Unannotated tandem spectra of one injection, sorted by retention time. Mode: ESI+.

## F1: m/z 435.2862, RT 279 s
{"peaks": [[97.1005,4],[106.0301,7],[121.0651,4],[123.0553,100],[124.0419,10],[124.0575,13],[125.0663,4],[125.0971,7]]}

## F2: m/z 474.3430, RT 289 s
{"peaks": [[103.0369,9],[162.1116,100],[163.1165,14],[472.3055,3],[474.3432,37]]}

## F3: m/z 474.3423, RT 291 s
{"peaks": [[103.0408,6],[162.1125,100],[163.1156,17],[164.1172,3],[474.3411,31]]}

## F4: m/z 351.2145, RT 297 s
{"peaks": [[79.0564,5],[331.1889,7],[333.2552,5],[349.2006,18],[351.2150,100]]}

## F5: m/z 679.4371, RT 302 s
{"peaks": [[349.1985,31],[350.2018,9],[351.2141,100],[352.2156,18],[353.2202,3]]}

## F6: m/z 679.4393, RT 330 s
{"peaks": [[155.1086,6],[269.1108,3],[331.1959,4],[349.1987,85],[350.1754,8],[350.2054,16],[351.2140,29],[352.2007,6],[353.2310,100],[354.2361,15],[367.1786,8],[369.1971,5],[387.1564,4],[387.2057,35],[388.1990,4]]}

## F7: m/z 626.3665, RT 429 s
{"peaks": [[106.0642,2],[122.0590,4],[134.0597,1],[152.0697,4],[188.0922,12],[189.0960,2],[206.1033,1],[220.0361,7],[221.0455,1],[276.0607,5],[331.9514,1],[415.9710,2],[456.9926,2],[477.9865,1],[478.9881,3],[524.3089,2],[540.0101,3],[541.0103,9],[542.0059,3],[542.3231,18],[543.3309,6],[544.3384,2],[545.3276,1],[559.0078,2],[560.0204,2],[622.0289,3],[623.0319,100],[624.0345,26]]}

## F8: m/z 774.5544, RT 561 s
{"peaks": [[93.0697,2],[111.1167,2],[119.0900,2],[120.9666,2],[121.0999,1],[125.0009,2],[133.0948,2],[146.9823,1],[147.1188,2],[164.0067,2],[184.0727,100],[185.0764,5],[307.3028,4],[361.2736,8],[362.2797,3],[385.2706,2],[386.2766,2],[387.2875,26],[388.2942,5],[392.2948,3],[418.3039,2],[633.5254,2],[637.5522,6],[731.5012,5],[732.4963,2],[772.5403,2],[772.5875,2],[774.5584,10]]}

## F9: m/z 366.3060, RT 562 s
{"peaks": [[82.0646,3],[86.0958,6],[125.0006,11],[184.0734,100],[185.0785,7],[186.0782,3],[208.2047,3],[236.2358,10],[264.2685,55],[265.2709,10],[284.2899,3]]}

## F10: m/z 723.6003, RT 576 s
{"peaks": [[120.9654,4],[145.9993,3],[164.0056,5],[184.0741,50],[185.0766,3],[279.2689,6],[339.2909,9],[361.2709,6],[561.5206,3],[681.4810,12],[682.4901,6],[720.4743,3],[720.5413,3],[721.5369,4],[723.6013,100]]}

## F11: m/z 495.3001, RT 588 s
{"peaks": [[362.2004,2],[495.3001,100]]}

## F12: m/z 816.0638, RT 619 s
{"peaks": [[124.9988,2],[146.9797,2],[157.1152,2],[184.0734,100],[185.0779,7],[186.1241,2],[338.1104,2],[341.3064,4],[447.2922,1],[505.3363,2],[563.3745,1],[627.5360,7],[628.5355,2],[629.5492,5],[630.5554,2],[633.5787,1],[679.5748,2],[738.4919,2],[757.5118,3],[758.5272,2],[812.5903,2],[813.6073,1],[814.5417,7],[816.0610,48]]}

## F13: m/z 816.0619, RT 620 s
{"peaks": [[125.0003,2],[164.0089,4],[175.1310,2],[184.0734,100],[185.0761,8],[186.0801,1],[186.1235,2],[341.3038,1],[389.2474,2],[421.3724,2],[423.3870,3],[447.2922,3],[505.3300,2],[621.4135,2],[627.5256,3],[628.5370,4],[629.5515,6],[630.5460,2],[677.5582,2],[679.5754,2],[757.5143,3],[758.5085,3],[812.5955,2],[814.5495,11],[816.0592,61]]}

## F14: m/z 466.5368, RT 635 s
{"peaks": [[242.2759,5],[466.5357,100]]}

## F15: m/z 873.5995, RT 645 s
{"peaks": [[99.0771,3],[157.1034,3],[505.3490,4],[563.3765,2],[621.4215,3],[680.4566,3],[737.4836,3],[796.5646,2],[873.6013,100]]}

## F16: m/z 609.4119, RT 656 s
{"peaks": [[310.3129,9],[609.4115,100]]}

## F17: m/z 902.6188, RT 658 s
{"peaks": [[117.0899,2],[157.1224,3],[447.2994,4],[563.3834,2],[621.4190,5],[680.4625,3],[737.4985,4],[900.1464,3],[902.6230,100]]}

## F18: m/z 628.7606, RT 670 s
{"peaks": [[628.0825,7],[628.4271,8],[628.7599,100],[629.0953,90]]}

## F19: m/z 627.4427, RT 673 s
{"peaks": [[447.3018,40],[505.3485,24],[621.4147,43],[624.0338,100],[624.3775,32],[625.3917,29]]}

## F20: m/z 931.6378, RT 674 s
{"peaks": [[563.3807,5],[603.5286,9],[621.4097,5],[649.4090,4],[679.4645,5],[737.5011,5],[929.1488,4],[929.6635,6],[931.6414,100]]}

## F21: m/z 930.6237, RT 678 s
{"peaks": [[87.0445,4],[99.0801,3],[200.1181,3],[305.9760,3],[603.5325,7],[605.5488,5],[649.4320,3],[707.4484,4],[765.5022,4],[823.5279,3],[928.1351,6],[928.6321,3],[930.6162,100]]}

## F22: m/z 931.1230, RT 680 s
{"peaks": [[475.2810,6],[549.4900,8],[603.5356,8],[765.4937,5],[931.1160,100]]}

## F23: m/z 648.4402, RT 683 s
{"peaks": [[264.2686,19],[265.2696,5],[282.2788,7],[351.7344,4],[371.2539,3],[409.2678,4],[648.4424,100]]}

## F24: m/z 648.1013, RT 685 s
{"peaks": [[175.1343,4],[264.2692,33],[265.2713,7],[282.2826,5],[389.2488,4],[447.2998,3],[467.2963,7],[648.1051,100]]}

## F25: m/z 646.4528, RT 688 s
{"peaks": [[252.2661,19],[264.2678,100],[265.2733,20],[282.2766,22],[447.2956,21],[496.3263,37],[563.3721,28],[621.4191,17]]}

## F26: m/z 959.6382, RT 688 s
{"peaks": [[157.1223,10],[244.1646,6],[293.2025,5],[475.2840,7],[533.3292,5],[603.5251,7],[604.5439,9],[605.5546,6],[707.4636,5],[765.4886,7],[823.5452,6],[881.5861,5],[957.1619,10],[957.6731,6],[959.6400,100]]}

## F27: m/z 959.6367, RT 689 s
{"peaks": [[117.0871,4],[233.1763,4],[417.2504,4],[533.3268,4],[591.3762,7],[592.3840,3],[603.5410,7],[605.5469,4],[649.4171,6],[707.4675,7],[765.4810,3],[766.5138,4],[957.1562,3],[957.6743,4],[959.6395,100]]}

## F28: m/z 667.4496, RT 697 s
{"peaks": [[438.2963,8],[651.4366,9],[667.4532,100]]}

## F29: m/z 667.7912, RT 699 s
{"peaks": [[652.1082,6],[667.7876,100]]}

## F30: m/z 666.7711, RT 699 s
{"peaks": [[157.1033,6],[380.2433,6],[467.3062,6],[475.2867,10],[481.3040,6],[510.8304,8],[563.3740,6],[621.4236,7],[652.0997,7],[666.7743,100]]}

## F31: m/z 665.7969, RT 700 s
{"peaks": [[117.0917,60],[394.2420,62],[409.2730,100],[452.2881,63],[533.3363,67],[649.4067,89],[651.4334,76],[652.1075,66],[662.4674,60]]}

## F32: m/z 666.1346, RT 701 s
{"peaks": [[175.1315,85],[394.2369,70],[409.7755,100],[417.2389,69],[423.2607,73],[438.2877,74],[447.2954,90],[475.2851,84],[505.3342,71],[568.3683,86],[591.3792,75],[652.1065,90],[663.4677,80]]}

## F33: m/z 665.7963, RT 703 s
{"peaks": [[380.2421,56],[389.2536,78],[409.2677,58],[438.2822,55],[447.2904,100],[467.3033,57],[467.8167,54],[496.3344,60],[505.3378,55],[621.4207,77],[651.4354,56],[663.4630,58]]}

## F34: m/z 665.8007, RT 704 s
{"peaks": [[409.2788,89],[409.7665,67],[438.2877,78],[447.2888,74],[467.3103,60],[496.3270,100],[505.3435,71],[506.3420,64],[554.3825,64],[651.7693,72]]}

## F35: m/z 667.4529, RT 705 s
{"peaks": [[117.9642,2],[438.7854,2],[447.2931,5],[505.3262,2],[591.3666,2],[651.7692,3],[667.4528,100]]}

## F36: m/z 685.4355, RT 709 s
{"peaks": [[685.4355,100]]}

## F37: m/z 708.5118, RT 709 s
{"peaks": [[439.2030,13],[440.2019,3],[441.2053,2],[495.2659,58],[496.2701,17],[497.2697,4],[551.3288,100],[552.3334,29],[553.3365,8],[607.3917,98],[608.3027,2],[608.3937,44],[609.3934,8],[610.3969,1],[663.4537,92],[664.3422,1],[664.4576,38],[665.4627,9],[705.4608,1],[706.1301,1],[708.5121,3]]}

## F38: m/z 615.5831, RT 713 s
{"peaks": [[615.5824,100]]}

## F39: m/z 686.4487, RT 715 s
{"peaks": [[87.0463,5],[409.2682,4],[423.2628,4],[475.2861,5],[649.4254,5],[670.7848,7],[671.1193,4],[683.4243,6],[686.4456,100]]}

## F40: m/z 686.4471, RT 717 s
{"peaks": [[117.0928,4],[200.1186,4],[447.2993,4],[452.7868,4],[467.3004,4],[481.3155,5],[615.4879,4],[686.4473,100]]}

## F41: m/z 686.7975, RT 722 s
{"peaks": [[175.1328,3],[409.2677,5],[438.2852,3],[616.5051,3],[621.4071,4],[686.8004,100]]}

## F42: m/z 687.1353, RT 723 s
{"peaks": [[447.2994,7],[467.3120,3],[685.4337,39],[687.1329,100]]}

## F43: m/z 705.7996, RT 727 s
{"peaks": [[423.7632,10],[452.7899,7],[510.3236,10],[641.5202,10],[705.7981,100]]}

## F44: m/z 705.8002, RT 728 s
{"peaks": [[534.3407,4],[641.5127,9],[705.7985,100]]}

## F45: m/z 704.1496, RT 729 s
{"peaks": [[453.2955,68],[475.2798,75],[481.3027,66],[690.4610,100]]}

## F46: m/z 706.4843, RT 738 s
{"peaks": [[690.1318,6],[706.4816,100]]}

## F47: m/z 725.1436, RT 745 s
{"peaks": [[394.2421,8],[591.3745,4],[685.4362,19],[686.4417,5],[707.4532,5],[725.1498,100]]}

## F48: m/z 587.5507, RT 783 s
{"peaks": [[587.4243,2],[587.5486,100]]}

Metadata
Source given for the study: food metagenome
Mass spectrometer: maXis
Extract: ethanol-water (19:1)
Food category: food_source_complex
Setting: solid material, frozen
Material: Horse
Method: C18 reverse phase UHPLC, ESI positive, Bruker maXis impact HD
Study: GFOP - Food - Beverage - Data set 1
Tags: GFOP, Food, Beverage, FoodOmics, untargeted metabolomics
